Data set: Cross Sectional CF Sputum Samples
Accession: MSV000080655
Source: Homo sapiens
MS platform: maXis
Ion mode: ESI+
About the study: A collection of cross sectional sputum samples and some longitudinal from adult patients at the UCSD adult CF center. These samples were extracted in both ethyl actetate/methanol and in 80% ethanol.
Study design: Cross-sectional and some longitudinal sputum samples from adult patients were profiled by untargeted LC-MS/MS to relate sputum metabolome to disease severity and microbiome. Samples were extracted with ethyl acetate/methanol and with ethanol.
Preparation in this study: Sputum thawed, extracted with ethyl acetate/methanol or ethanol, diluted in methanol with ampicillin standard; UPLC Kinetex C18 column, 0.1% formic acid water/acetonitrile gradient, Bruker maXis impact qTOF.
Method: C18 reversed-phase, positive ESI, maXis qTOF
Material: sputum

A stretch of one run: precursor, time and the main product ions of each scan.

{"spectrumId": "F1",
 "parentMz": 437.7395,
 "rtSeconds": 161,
 "mz": [84.064, 98.038, 126.039, 127.044, 127.072, 129.087, 155.068, 156.073, 167.105, 168.094, 185.080, 186.118, 195.105, 199.099, 216.096, 221.850, 224.128, 226.087, 227.091, 227.152, 239.105, 244.118, 245.125, 246.118, 252.125, 252.162, 265.844, 283.170, 337.057, 346.669, 354.265, 372.219, 380.223, 389.211, 417.217, 429.760],
 "intensity": [14, 19, 19, 12, 66, 39, 100, 12, 13, 12, 15, 13, 24, 13, 14, 11, 12, 15, 13, 13, 13, 47, 15, 12, 25, 12, 12, 49, 14, 13, 13, 12, 64, 12, 14, 12]}

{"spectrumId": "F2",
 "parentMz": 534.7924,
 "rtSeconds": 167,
 "mz": [99.039, 126.041, 127.070, 128.042, 155.069, 156.073, 167.102, 172.033, 183.075, 195.102, 200.127, 201.079, 224.133, 239.105, 239.154, 244.123, 252.127, 279.167, 283.169, 311.379, 349.175, 360.691, 409.228, 417.128, 423.159, 453.237, 457.750, 458.248, 474.744, 477.280, 481.194, 505.298, 526.241, 526.283, 526.317, 534.788],
 "intensity": [16, 24, 43, 17, 100, 31, 19, 16, 15, 32, 15, 16, 16, 17, 14, 25, 57, 15, 26, 16, 30, 24, 18, 16, 15, 15, 48, 17, 15, 17, 15, 26, 15, 15, 17, 29]}

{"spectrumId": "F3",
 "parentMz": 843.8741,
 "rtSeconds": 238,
 "mz": [80.021, 116.017, 116.049, 132.089, 229.145, 229.185, 230.146, 233.121, 245.068, 269.155, 279.084, 283.184, 310.184, 315.119, 474.771, 479.247, 488.135, 506.886, 542.216, 565.103, 599.834, 613.401, 623.253, 625.981, 631.254, 692.156, 710.312, 729.283, 774.372, 796.107, 798.291, 798.386, 812.315, 824.644, 839.611, 843.885],
 "intensity": [15, 11, 10, 13, 100, 9, 21, 9, 11, 10, 12, 10, 12, 10, 16, 12, 9, 13, 12, 11, 10, 10, 9, 11, 14, 10, 9, 10, 10, 17, 10, 11, 11, 12, 12, 28]}

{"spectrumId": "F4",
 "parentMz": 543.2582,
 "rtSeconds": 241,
 "mz": [84.059, 86.074, 89.051, 101.056, 110.053, 116.051, 120.061, 129.052, 129.087, 136.060, 137.066, 143.106, 166.049, 173.069, 182.071, 187.130, 201.076, 215.129, 217.149, 233.081, 235.839, 244.104, 247.097, 265.110, 276.123, 293.105, 294.132, 300.148, 310.229, 348.195, 349.142, 378.142, 382.160, 426.195, 426.233, 540.358],
 "intensity": [17, 20, 17, 22, 43, 16, 19, 17, 39, 100, 28, 18, 19, 16, 23, 58, 41, 23, 19, 17, 20, 18, 19, 18, 17, 24, 16, 17, 18, 18, 22, 23, 27, 29, 18, 17]}

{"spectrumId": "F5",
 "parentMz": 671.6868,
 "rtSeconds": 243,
 "mz": [84.024, 120.064, 121.066, 129.089, 129.108, 166.073, 177.065, 185.155, 203.117, 207.083, 227.093, 228.109, 263.131, 263.184, 264.139, 281.094, 313.147, 314.147, 317.133, 326.728, 355.271, 394.207, 400.918, 442.220, 495.770, 500.225, 513.797, 530.984, 539.232, 551.046, 566.430, 567.292, 578.315, 585.369, 595.697, 634.253],
 "intensity": [16, 43, 16, 20, 23, 17, 19, 20, 20, 18, 33, 19, 100, 17, 30, 18, 28, 21, 20, 16, 25, 18, 18, 20, 23, 18, 16, 17, 21, 17, 17, 16, 21, 17, 17, 19]}

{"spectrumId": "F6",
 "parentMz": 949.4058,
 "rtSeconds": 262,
 "mz": [116.059, 211.128, 215.127, 221.048, 221.075, 231.161, 282.198, 292.091, 310.204, 311.215, 336.864, 341.174, 438.749, 441.304, 442.306, 445.218, 486.261, 535.286, 540.370, 583.231, 584.244, 614.325, 617.341, 684.333, 729.387, 730.248, 730.396, 797.317, 799.293, 835.318, 846.120, 878.455, 883.849, 884.361, 885.436, 944.991],
 "intensity": [9, 11, 8, 9, 7, 23, 9, 8, 19, 7, 8, 9, 8, 100, 47, 8, 8, 8, 8, 12, 9, 8, 7, 13, 12, 9, 14, 15, 9, 9, 8, 7, 8, 9, 8, 10]}

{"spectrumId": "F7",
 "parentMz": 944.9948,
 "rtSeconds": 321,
 "mz": [102.035, 107.951, 134.986, 140.050, 158.077, 173.085, 201.070, 240.943, 243.121, 332.195, 348.938, 365.130, 379.286, 431.988, 447.201, 495.851, 512.955, 631.343, 667.254, 699.655, 702.766, 736.013, 736.175, 742.353, 746.986, 768.838, 816.313, 824.940, 826.409, 875.244, 888.841, 920.940, 921.754, 926.184, 941.443, 944.989],
 "intensity": [31, 51, 28, 30, 41, 29, 27, 31, 32, 47, 30, 24, 28, 42, 38, 44, 44, 27, 31, 32, 31, 31, 33, 49, 27, 24, 41, 24, 34, 25, 28, 25, 28, 26, 35, 100]}

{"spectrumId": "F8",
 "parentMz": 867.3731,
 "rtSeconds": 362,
 "mz": [120.058, 136.065, 141.090, 162.087, 171.098, 209.079, 211.058, 212.094, 234.154, 242.143, 244.102, 282.142, 302.899, 312.798, 313.125, 341.169, 365.929, 366.145, 431.224, 437.187, 452.784, 453.164, 453.276, 453.326, 454.169, 457.717, 459.203, 460.123, 469.712, 491.307, 514.663, 561.117, 617.317, 706.138, 806.343, 829.992],
 "intensity": [10, 12, 10, 13, 10, 12, 9, 9, 9, 8, 9, 10, 8, 10, 9, 8, 8, 8, 9, 17, 11, 100, 9, 10, 33, 12, 11, 8, 9, 9, 11, 9, 10, 11, 8, 9]}

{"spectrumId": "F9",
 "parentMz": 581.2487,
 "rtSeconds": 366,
 "mz": [120.073, 159.078, 160.030, 162.040, 165.100, 166.082, 168.074, 169.065, 212.244, 220.936, 284.799, 295.937, 310.348, 325.110, 366.872, 371.080, 406.028, 414.958, 417.022, 437.187, 437.250, 438.193, 439.189, 452.281, 455.211, 458.253, 464.903, 474.177, 489.176, 496.980, 506.617, 507.938, 527.180, 535.221, 579.000, 579.224],
 "intensity": [6, 5, 6, 6, 7, 5, 4, 5, 4, 5, 5, 5, 5, 5, 7, 8, 5, 6, 5, 100, 8, 22, 11, 8, 5, 5, 7, 6, 6, 5, 5, 5, 6, 5, 5, 4]}

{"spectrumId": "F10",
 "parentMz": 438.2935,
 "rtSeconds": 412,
 "mz": [84.062, 93.928, 95.069, 98.969, 120.953, 134.991, 142.017, 154.996, 197.090, 227.194, 266.276, 267.280, 268.281, 277.138, 284.286, 285.295, 364.258, 420.284, 438.292],
 "intensity": [11, 5, 5, 5, 5, 8, 5, 13, 4, 5, 100, 31, 7, 4, 21, 8, 6, 6, 7]}

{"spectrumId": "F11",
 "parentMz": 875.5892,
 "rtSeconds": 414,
 "mz": [77.071, 134.989, 139.061, 152.127, 165.074, 249.143, 266.280, 284.289, 285.316, 288.991, 344.872, 395.242, 412.193, 420.282, 421.271, 437.413, 438.293, 439.293, 439.357, 442.250, 460.281, 518.323, 526.108, 542.124, 542.688, 544.335, 575.337, 576.019, 602.344, 613.800, 644.261, 650.218, 801.331, 820.419, 872.171, 873.383],
 "intensity": [14, 12, 14, 10, 12, 10, 10, 14, 14, 10, 9, 14, 10, 17, 10, 11, 100, 41, 10, 9, 14, 10, 11, 12, 11, 18, 10, 10, 10, 10, 10, 10, 10, 11, 10, 10]}

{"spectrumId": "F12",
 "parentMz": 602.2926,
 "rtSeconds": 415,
 "mz": [86.074, 97.045, 103.034, 103.934, 104.090, 110.052, 146.969, 155.000, 167.045, 168.131, 235.003, 258.247, 261.133, 291.844, 337.094, 339.289, 340.298, 344.013, 358.434, 366.145, 421.210, 459.233, 461.271, 463.229, 464.230, 483.281, 485.260, 485.348, 486.274, 501.226, 504.291, 525.234, 544.333, 545.335, 546.341, 560.287],
 "intensity": [14, 12, 14, 15, 61, 11, 16, 12, 13, 14, 11, 12, 12, 11, 26, 14, 13, 13, 12, 11, 11, 11, 12, 11, 13, 15, 100, 10, 30, 11, 14, 12, 47, 31, 11, 14]}

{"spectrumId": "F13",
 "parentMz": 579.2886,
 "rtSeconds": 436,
 "mz": [67.018, 77.904, 134.989, 144.050, 149.010, 154.993, 161.149, 162.031, 176.979, 207.086, 217.100, 221.075, 223.197, 245.075, 262.906, 269.063, 280.841, 282.038, 290.833, 298.744, 301.096, 301.136, 302.138, 303.806, 311.190, 317.052, 319.146, 324.974, 341.304, 367.242, 375.902, 399.200, 404.925, 438.287, 451.926, 523.526],
 "intensity": [11, 8, 10, 8, 9, 11, 12, 12, 9, 9, 8, 10, 11, 7, 9, 11, 9, 10, 7, 8, 10, 100, 39, 7, 9, 12, 12, 9, 15, 9, 9, 9, 9, 7, 7, 7]}

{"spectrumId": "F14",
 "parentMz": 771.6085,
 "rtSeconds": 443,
 "mz": [118.071, 124.990, 159.915, 175.092, 183.794, 184.061, 185.064, 186.068, 194.990, 200.088, 214.073, 247.017, 264.255, 306.867, 311.884, 317.208, 340.787, 360.767, 414.157, 424.010, 469.186, 477.885, 482.835, 506.362, 511.942, 527.263, 537.247, 560.175, 588.857, 603.540, 628.539, 631.564, 654.107, 710.524, 746.752, 768.540],
 "intensity": [8, 9, 10, 9, 6, 100, 8, 12, 13, 10, 8, 8, 7, 6, 8, 6, 6, 7, 7, 6, 8, 6, 7, 8, 7, 6, 6, 7, 7, 7, 8, 7, 6, 7, 6, 8]}

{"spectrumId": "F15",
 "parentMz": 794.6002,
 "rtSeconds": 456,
 "mz": [81.051, 99.049, 104.094, 110.060, 138.042, 164.911, 169.052, 184.062, 186.054, 193.075, 194.994, 204.073, 205.102, 212.998, 227.164, 244.084, 249.178, 253.056, 264.263, 265.239, 284.152, 312.928, 328.938, 353.271, 366.133, 366.731, 367.127, 407.043, 451.148, 470.837, 474.878, 562.487, 577.183, 605.546, 606.545, 607.629],
 "intensity": [12, 16, 14, 11, 57, 11, 14, 100, 12, 11, 14, 14, 12, 13, 11, 13, 11, 12, 16, 11, 13, 12, 12, 11, 33, 15, 12, 11, 11, 12, 11, 12, 11, 47, 32, 11]}

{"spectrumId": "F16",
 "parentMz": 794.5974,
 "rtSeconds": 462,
 "mz": [78.025, 104.092, 119.986, 126.041, 128.132, 134.989, 138.045, 139.047, 146.971, 163.131, 168.052, 177.020, 181.047, 184.062, 185.059, 186.060, 194.997, 204.074, 209.174, 236.961, 264.268, 303.148, 366.128, 382.269, 385.166, 461.262, 526.313, 561.177, 605.543, 606.547, 606.635, 607.561, 608.567, 669.484, 690.839, 783.481],
 "intensity": [10, 11, 12, 12, 9, 9, 15, 10, 13, 8, 19, 9, 9, 100, 11, 9, 14, 12, 9, 8, 12, 10, 19, 8, 8, 9, 8, 9, 29, 27, 10, 14, 8, 9, 10, 11]}

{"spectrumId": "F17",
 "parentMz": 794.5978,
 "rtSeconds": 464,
 "mz": [86.076, 95.996, 115.935, 126.039, 138.040, 140.052, 168.051, 184.061, 186.068, 198.959, 204.075, 207.988, 215.013, 264.262, 267.266, 340.295, 341.299, 343.301, 349.198, 353.288, 366.139, 367.132, 371.061, 421.275, 451.060, 489.189, 518.793, 520.504, 548.856, 573.250, 605.490, 605.546, 606.552, 607.557, 733.515, 794.605],
 "intensity": [9, 11, 10, 10, 13, 10, 9, 100, 13, 9, 21, 9, 11, 9, 9, 10, 14, 10, 11, 12, 11, 12, 11, 9, 12, 9, 9, 14, 12, 9, 11, 32, 18, 29, 10, 22]}

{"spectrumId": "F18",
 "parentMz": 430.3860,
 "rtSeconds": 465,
 "mz": [140.055, 158.946, 164.916, 188.028, 216.909, 231.052, 265.864, 284.125, 284.159, 284.886, 291.162, 310.275, 311.288, 311.357, 312.291, 313.294, 314.371, 315.246, 334.137, 342.867, 428.269, 430.383],
 "intensity": [14, 12, 11, 13, 9, 7, 9, 7, 9, 10, 9, 11, 100, 13, 36, 5, 6, 8, 9, 10, 5, 12]}

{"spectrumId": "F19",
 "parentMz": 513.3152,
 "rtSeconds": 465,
 "mz": [80.929, 90.931, 97.084, 98.967, 104.090, 109.083, 124.983, 135.097, 136.987, 138.046, 153.110, 154.996, 173.007, 184.067, 211.021, 231.185, 240.099, 256.974, 259.904, 276.976, 285.272, 289.005, 290.128, 303.290, 337.097, 339.287, 341.194, 341.299, 342.304, 343.306, 347.091, 360.941, 370.927, 419.209, 471.277, 472.296],
 "intensity": [9, 9, 10, 23, 8, 11, 12, 9, 8, 10, 8, 23, 11, 10, 9, 10, 9, 8, 8, 10, 11, 9, 10, 9, 9, 8, 10, 100, 28, 32, 8, 9, 8, 9, 10, 10]}

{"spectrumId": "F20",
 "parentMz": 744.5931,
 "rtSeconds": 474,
 "mz": [81.051, 86.074, 135.076, 176.056, 184.062, 198.848, 198.962, 214.067, 226.949, 227.164, 233.014, 249.244, 256.111, 265.239, 308.296, 310.303, 311.144, 314.086, 316.769, 339.287, 353.311, 393.004, 407.007, 441.105, 460.874, 465.233, 474.978, 482.323, 487.327, 500.821, 518.951, 558.407, 558.492, 605.550, 685.499, 744.583],
 "intensity": [10, 9, 9, 7, 100, 7, 11, 11, 9, 7, 8, 8, 7, 10, 10, 9, 7, 9, 7, 8, 7, 7, 9, 8, 7, 7, 8, 7, 7, 9, 7, 9, 8, 32, 8, 7]}

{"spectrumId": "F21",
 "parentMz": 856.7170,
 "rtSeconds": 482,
 "mz": [140.891, 176.840, 184.062, 184.094, 185.065, 186.068, 224.014, 267.786, 283.015, 314.784, 318.860, 345.009, 400.771, 449.385, 485.175, 499.213, 512.028, 515.454, 522.086, 539.336, 547.985, 567.231, 577.516, 578.546, 583.400, 606.528, 623.998, 638.445, 686.228, 712.422, 794.694, 795.552, 816.490, 853.022, 853.748, 856.719],
 "intensity": [8, 7, 100, 9, 12, 8, 9, 7, 7, 7, 11, 8, 8, 7, 8, 7, 8, 10, 8, 8, 7, 8, 8, 8, 7, 7, 8, 8, 8, 9, 7, 8, 9, 9, 9, 29]}

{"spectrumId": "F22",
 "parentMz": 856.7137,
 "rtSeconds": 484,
 "mz": [87.082, 134.991, 150.992, 162.039, 184.063, 185.066, 244.869, 275.150, 275.202, 285.091, 292.928, 300.992, 324.039, 337.119, 348.927, 364.045, 384.842, 401.018, 465.872, 475.195, 477.938, 505.115, 569.368, 577.514, 578.249, 601.510, 627.927, 632.088, 699.524, 702.334, 715.588, 784.578, 791.128, 798.515, 800.557, 852.663],
 "intensity": [15, 17, 13, 11, 100, 20, 14, 11, 15, 11, 15, 10, 14, 14, 10, 10, 17, 10, 13, 10, 14, 10, 13, 10, 11, 13, 11, 13, 14, 10, 12, 11, 11, 12, 11, 11]}

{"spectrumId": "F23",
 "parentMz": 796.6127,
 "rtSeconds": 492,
 "mz": [124.985, 138.048, 146.971, 166.144, 184.062, 185.042, 185.063, 186.075, 189.977, 194.990, 216.912, 235.125, 244.962, 284.858, 300.933, 339.282, 341.278, 353.273, 405.889, 416.803, 418.814, 481.124, 504.302, 508.390, 549.480, 556.698, 606.558, 614.504, 618.636, 721.529, 733.492, 734.513, 737.556, 793.636, 794.638, 796.616],
 "intensity": [9, 7, 5, 5, 100, 6, 11, 6, 6, 14, 6, 5, 5, 5, 5, 5, 5, 5, 6, 6, 5, 5, 5, 6, 4, 5, 5, 5, 5, 5, 5, 7, 5, 5, 5, 9]}

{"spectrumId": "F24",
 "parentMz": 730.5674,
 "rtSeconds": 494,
 "mz": [77.097, 97.053, 109.082, 124.984, 133.090, 165.074, 165.926, 184.061, 185.066, 202.978, 205.057, 264.233, 265.242, 269.993, 306.265, 307.292, 308.876, 312.044, 339.093, 339.286, 339.335, 340.350, 346.917, 381.306, 392.288, 395.820, 406.891, 426.666, 473.087, 476.062, 550.180, 591.564, 592.571, 614.471, 669.840, 713.033],
 "intensity": [15, 15, 15, 15, 13, 14, 14, 100, 12, 18, 16, 15, 14, 13, 11, 19, 12, 17, 14, 46, 21, 16, 15, 13, 21, 15, 12, 13, 12, 15, 14, 12, 15, 13, 12, 12]}

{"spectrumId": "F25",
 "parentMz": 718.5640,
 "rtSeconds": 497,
 "mz": [80.931, 129.100, 134.987, 161.101, 180.075, 183.870, 184.061, 185.067, 186.074, 186.217, 204.082, 215.121, 255.176, 296.283, 308.880, 327.290, 328.020, 339.101, 339.295, 343.026, 346.973, 395.931, 426.244, 450.305, 460.269, 478.325, 504.236, 513.974, 545.165, 554.305, 567.734, 578.551, 579.541, 612.319, 638.332, 642.371],
 "intensity": [13, 10, 12, 11, 15, 13, 100, 21, 9, 8, 8, 14, 11, 8, 9, 14, 8, 9, 11, 9, 11, 13, 8, 9, 10, 13, 8, 9, 9, 11, 11, 11, 8, 12, 11, 9]}

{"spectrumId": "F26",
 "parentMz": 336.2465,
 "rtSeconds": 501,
 "mz": [67.026, 95.065, 109.094, 119.075, 128.094, 139.956, 150.080, 152.108, 154.071, 165.080, 166.080, 182.108, 183.110, 195.076, 196.084, 213.100, 224.119, 225.120, 228.190, 239.090, 254.107, 258.097, 336.246],
 "intensity": [8, 8, 12, 11, 7, 5, 10, 13, 13, 12, 11, 13, 13, 22, 13, 13, 100, 11, 11, 6, 12, 9, 10]}

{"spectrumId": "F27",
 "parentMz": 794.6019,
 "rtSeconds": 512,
 "mz": [86.076, 87.082, 109.082, 123.097, 124.109, 124.985, 126.046, 146.965, 155.000, 179.833, 184.063, 185.067, 185.085, 194.992, 206.075, 265.244, 266.241, 282.058, 315.010, 339.284, 341.301, 523.523, 588.569, 603.531, 603.820, 604.544, 605.549, 606.553, 606.635, 607.555, 608.564, 723.540, 733.508, 735.522, 792.592, 794.594],
 "intensity": [5, 6, 6, 5, 5, 6, 5, 10, 5, 4, 100, 7, 5, 8, 5, 8, 4, 4, 4, 5, 8, 5, 5, 5, 5, 4, 22, 17, 8, 9, 7, 7, 8, 6, 4, 5]}

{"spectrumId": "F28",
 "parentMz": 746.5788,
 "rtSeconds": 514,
 "mz": [54.928, 82.049, 86.078, 87.079, 97.082, 158.007, 176.917, 184.062, 184.124, 185.067, 186.067, 191.050, 216.909, 267.255, 268.259, 280.948, 321.272, 339.283, 348.018, 393.230, 418.848, 445.274, 541.491, 577.527, 604.552, 605.548, 606.555, 653.336, 744.576],
 "intensity": [5, 5, 5, 5, 4, 4, 5, 100, 4, 10, 7, 4, 5, 6, 5, 5, 4, 6, 5, 5, 6, 5, 4, 7, 4, 20, 10, 5, 6]}

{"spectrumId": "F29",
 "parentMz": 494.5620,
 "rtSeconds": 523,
 "mz": [98.962, 107.951, 162.051, 171.090, 175.060, 182.068, 189.025, 190.007, 206.106, 233.075, 235.070, 251.039, 251.102, 252.863, 253.043, 268.288, 270.309, 273.779, 290.958, 307.096, 322.342, 339.027, 342.422, 349.190, 360.760, 363.161, 364.166, 383.117, 392.178, 429.937, 437.256, 452.260, 485.801, 492.339, 492.369, 494.562],
 "intensity": [7, 6, 7, 9, 7, 9, 5, 7, 8, 6, 5, 6, 6, 7, 8, 6, 10, 5, 7, 7, 6, 8, 6, 7, 8, 7, 13, 5, 6, 6, 6, 8, 7, 6, 6, 100]}

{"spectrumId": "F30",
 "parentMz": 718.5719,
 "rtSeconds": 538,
 "mz": [86.076, 88.867, 135.000, 135.102, 162.981, 184.061, 185.065, 211.021, 224.139, 232.072, 282.265, 320.093, 320.912, 336.926, 337.099, 340.317, 341.286, 349.194, 355.118, 363.037, 378.013, 387.249, 439.208, 445.911, 481.879, 515.222, 540.477, 547.018, 548.321, 577.564, 578.508, 595.388, 672.472, 700.024, 715.530, 718.572],
 "intensity": [7, 6, 7, 5, 7, 100, 11, 8, 9, 6, 7, 6, 7, 6, 8, 6, 5, 7, 8, 6, 7, 6, 5, 5, 5, 5, 5, 5, 5, 5, 5, 5, 5, 6, 5, 14]}

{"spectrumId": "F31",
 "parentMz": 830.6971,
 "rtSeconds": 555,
 "mz": [81.914, 104.090, 124.984, 127.907, 163.998, 184.062, 185.067, 242.839, 261.156, 264.084, 264.259, 293.967, 298.024, 309.261, 336.923, 352.214, 386.889, 390.051, 394.879, 456.128, 469.734, 512.721, 526.702, 549.789, 609.155, 648.852, 649.505, 653.483, 660.842, 668.617, 745.461, 768.442, 826.547, 827.660, 828.537, 830.707],
 "intensity": [11, 10, 9, 13, 8, 100, 14, 8, 11, 9, 10, 8, 9, 8, 8, 8, 10, 10, 12, 9, 9, 9, 11, 10, 8, 11, 10, 9, 10, 11, 10, 9, 9, 10, 8, 8]}

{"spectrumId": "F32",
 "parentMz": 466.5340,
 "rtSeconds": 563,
 "mz": [97.058, 139.059, 162.890, 184.909, 196.856, 212.192, 216.912, 232.978, 242.028, 242.839, 255.052, 258.266, 260.109, 277.128, 296.210, 296.885, 320.150, 341.301, 344.160, 365.031, 450.232, 461.757, 464.298, 466.530],
 "intensity": [8, 15, 8, 9, 7, 12, 8, 10, 8, 13, 8, 11, 5, 10, 10, 7, 9, 11, 11, 9, 8, 5, 9, 100]}

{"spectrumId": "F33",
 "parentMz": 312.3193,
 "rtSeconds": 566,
 "mz": [88.056, 88.070, 96.064, 105.017, 124.073, 133.081, 134.991, 136.053, 167.026, 168.025, 172.192, 174.078, 184.878, 187.108, 187.233, 203.145, 209.102, 219.084, 230.136, 230.173, 238.097, 242.272, 254.129, 256.120, 261.114, 270.287, 271.154, 272.137, 310.299, 312.318],
 "intensity": [9, 9, 10, 6, 9, 13, 5, 11, 10, 9, 9, 8, 11, 8, 5, 11, 5, 12, 10, 9, 15, 8, 8, 5, 13, 4, 9, 8, 9, 100]}

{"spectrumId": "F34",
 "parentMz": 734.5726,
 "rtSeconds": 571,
 "mz": [82.925, 95.067, 129.043, 131.054, 155.020, 161.023, 166.152, 167.032, 167.094, 169.182, 176.059, 184.061, 185.065, 200.947, 230.137, 230.971, 233.165, 247.012, 260.941, 289.127, 340.280, 346.925, 368.775, 380.938, 397.130, 426.762, 464.822, 471.994, 483.282, 503.857, 531.304, 551.543, 591.571, 598.327, 731.485, 732.483],
 "intensity": [9, 11, 16, 9, 13, 10, 10, 13, 8, 11, 8, 100, 8, 9, 13, 9, 10, 9, 9, 9, 8, 8, 8, 10, 8, 8, 8, 8, 9, 8, 8, 8, 19, 9, 10, 11]}

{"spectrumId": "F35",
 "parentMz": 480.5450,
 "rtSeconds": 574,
 "mz": [110.041, 155.126, 177.102, 190.885, 191.108, 203.956, 216.915, 222.805, 223.048, 225.116, 226.027, 242.266, 249.966, 253.107, 254.224, 256.298, 259.283, 270.310, 282.315, 284.994, 291.145, 307.177, 336.164, 337.097, 352.885, 364.849, 365.181, 380.413, 394.476, 417.311, 441.335, 442.208, 464.507, 465.512, 478.330, 480.545],
 "intensity": [10, 15, 13, 9, 9, 10, 11, 10, 10, 9, 10, 8, 12, 10, 8, 10, 10, 13, 13, 14, 9, 8, 10, 10, 9, 10, 15, 10, 13, 10, 8, 12, 27, 11, 14, 100]}

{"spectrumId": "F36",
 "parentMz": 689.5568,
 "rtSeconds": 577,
 "mz": [87.023, 111.849, 124.981, 133.092, 139.940, 142.019, 158.948, 168.993, 177.102, 184.061, 184.874, 185.065, 196.087, 209.099, 219.170, 227.106, 233.130, 238.960, 239.228, 247.155, 277.059, 278.158, 291.206, 301.175, 334.838, 366.214, 398.204, 415.229, 483.259, 483.512, 517.386, 550.385, 550.516, 620.299, 686.446, 687.582],
 "intensity": [8, 9, 10, 9, 10, 11, 11, 7, 7, 100, 9, 16, 8, 9, 11, 9, 10, 7, 7, 10, 8, 8, 8, 10, 8, 9, 8, 8, 8, 8, 9, 7, 12, 8, 9, 7]}

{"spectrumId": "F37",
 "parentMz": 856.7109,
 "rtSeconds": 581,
 "mz": [123.024, 155.055, 164.982, 184.062, 185.066, 198.942, 207.999, 210.101, 216.868, 245.224, 250.246, 258.081, 260.854, 262.243, 263.238, 280.255, 349.923, 387.049, 426.753, 429.138, 429.356, 430.164, 477.004, 484.269, 496.299, 500.493, 518.496, 528.885, 535.847, 575.437, 694.627, 795.513, 796.611, 837.222, 842.575, 856.711],
 "intensity": [6, 6, 6, 100, 6, 5, 7, 9, 6, 5, 5, 5, 6, 10, 6, 5, 6, 5, 6, 6, 6, 7, 6, 8, 6, 6, 15, 5, 5, 5, 5, 5, 6, 5, 6, 12]}

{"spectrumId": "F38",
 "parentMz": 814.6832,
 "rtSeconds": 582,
 "mz": [85.084, 98.962, 98.976, 104.096, 112.097, 146.967, 176.806, 184.063, 185.067, 189.969, 194.107, 207.989, 208.984, 249.216, 267.270, 276.209, 303.010, 344.223, 354.306, 367.223, 387.221, 486.722, 505.205, 537.266, 561.833, 605.598, 627.526, 628.553, 628.909, 629.547, 634.665, 757.662, 811.588, 812.545, 812.603, 812.613],
 "intensity": [6, 7, 5, 7, 5, 5, 5, 100, 11, 5, 7, 18, 7, 6, 6, 5, 6, 5, 7, 6, 5, 6, 5, 6, 6, 7, 5, 5, 6, 11, 5, 5, 6, 6, 5, 10]}

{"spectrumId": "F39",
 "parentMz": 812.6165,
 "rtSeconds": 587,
 "mz": [124.982, 130.154, 134.987, 146.968, 175.125, 184.061, 185.067, 185.086, 207.989, 219.261, 274.083, 281.018, 290.044, 341.286, 342.772, 389.380, 443.246, 462.327, 527.286, 553.402, 566.243, 593.552, 603.525, 604.526, 605.567, 626.525, 627.527, 628.544, 629.536, 703.421, 751.521, 757.529, 808.595, 809.502, 810.607, 812.621],
 "intensity": [8, 5, 5, 7, 5, 100, 8, 7, 26, 6, 5, 6, 5, 5, 6, 5, 6, 5, 5, 5, 5, 5, 6, 5, 5, 6, 10, 6, 6, 5, 7, 5, 8, 5, 5, 10]}

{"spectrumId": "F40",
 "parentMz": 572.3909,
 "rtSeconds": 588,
 "mz": [89.041, 106.045, 125.019, 133.085, 140.069, 147.101, 184.107, 184.871, 186.122, 189.887, 203.124, 220.115, 246.127, 248.121, 249.125, 266.130, 267.134, 289.164, 317.166, 330.130, 342.797, 371.158, 400.240, 400.283, 401.247, 413.265, 460.262, 461.264, 477.156, 499.346, 512.364, 512.442, 513.369, 513.406, 539.133, 572.389],
 "intensity": [9, 8, 9, 9, 7, 10, 9, 9, 7, 8, 14, 8, 11, 41, 9, 26, 22, 7, 8, 8, 10, 8, 21, 8, 18, 7, 33, 13, 9, 9, 37, 10, 14, 9, 9, 100]}
